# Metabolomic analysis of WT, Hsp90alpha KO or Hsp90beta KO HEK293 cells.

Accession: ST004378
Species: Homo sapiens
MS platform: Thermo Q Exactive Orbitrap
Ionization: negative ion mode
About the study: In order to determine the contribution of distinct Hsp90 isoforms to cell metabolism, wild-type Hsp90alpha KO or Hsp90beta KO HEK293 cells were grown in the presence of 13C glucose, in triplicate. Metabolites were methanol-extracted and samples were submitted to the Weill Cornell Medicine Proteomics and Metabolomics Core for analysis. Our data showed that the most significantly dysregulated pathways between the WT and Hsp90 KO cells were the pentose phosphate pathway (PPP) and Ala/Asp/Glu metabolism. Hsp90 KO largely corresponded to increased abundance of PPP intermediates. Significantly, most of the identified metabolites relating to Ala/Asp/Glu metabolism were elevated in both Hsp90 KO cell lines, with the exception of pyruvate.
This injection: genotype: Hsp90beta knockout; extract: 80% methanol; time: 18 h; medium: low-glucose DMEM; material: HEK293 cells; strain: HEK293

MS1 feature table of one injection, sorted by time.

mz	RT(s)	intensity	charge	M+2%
880.802	740	1.6e5	-	-
156.066	740	1.4e5	-	-
210.963	740	1.3e5	-	-
372.889	740	1.3e5	-	-
142.975	740	1.2e5	-	-
180.041	740	1.1e5	-	-
158.046	740	1.1e5	-	-
245.006	740	1.0e5	-	-
93.034	740	7.0e4	-	-
202.902	740	5.2e4	-	-
162.031	740	4.8e4	-	-
143.071	741	2.8e5	-	-
202.072	741	2.3e5	-	-
404.053	741	2.1e5	-	-
226.012	741	1.2e5	-	-
81.570	741	1.1e5	-	-
83.014	741	1.1e5	-	-
378.013	741	4.3e4	-	-
575.311	741	4.0e4	-	-
167.997	742	2.9e5	-	-
73.233	742	2.0e5	-	-
73.215	742	1.6e5	-	-
79.966	742	1.4e5	-	-
81.568	742	1.3e5	-	-
279.077	742	1.2e5	-	-
112.015	742	1.1e5	-	-
99.762	742	1.1e5	-	-
187.002	742	1.0e5	-	-
124.036	742	8.7e4	-	-
82.521	742	5.9e4	-	-
349.986	742	5.4e4	-	-
70.155	742	4.9e4	-	-
104.137	742	4.8e4	-	-
684.840	743	3.8e5	-	-
292.937	743	3.2e5	-	-
96.943	743	2.7e5	-	-
99.009	743	2.5e5	-	-
77.884	743	1.6e5	-	-
537.740	743	1.2e5	-	-
143.829	743	1.2e5	-	-
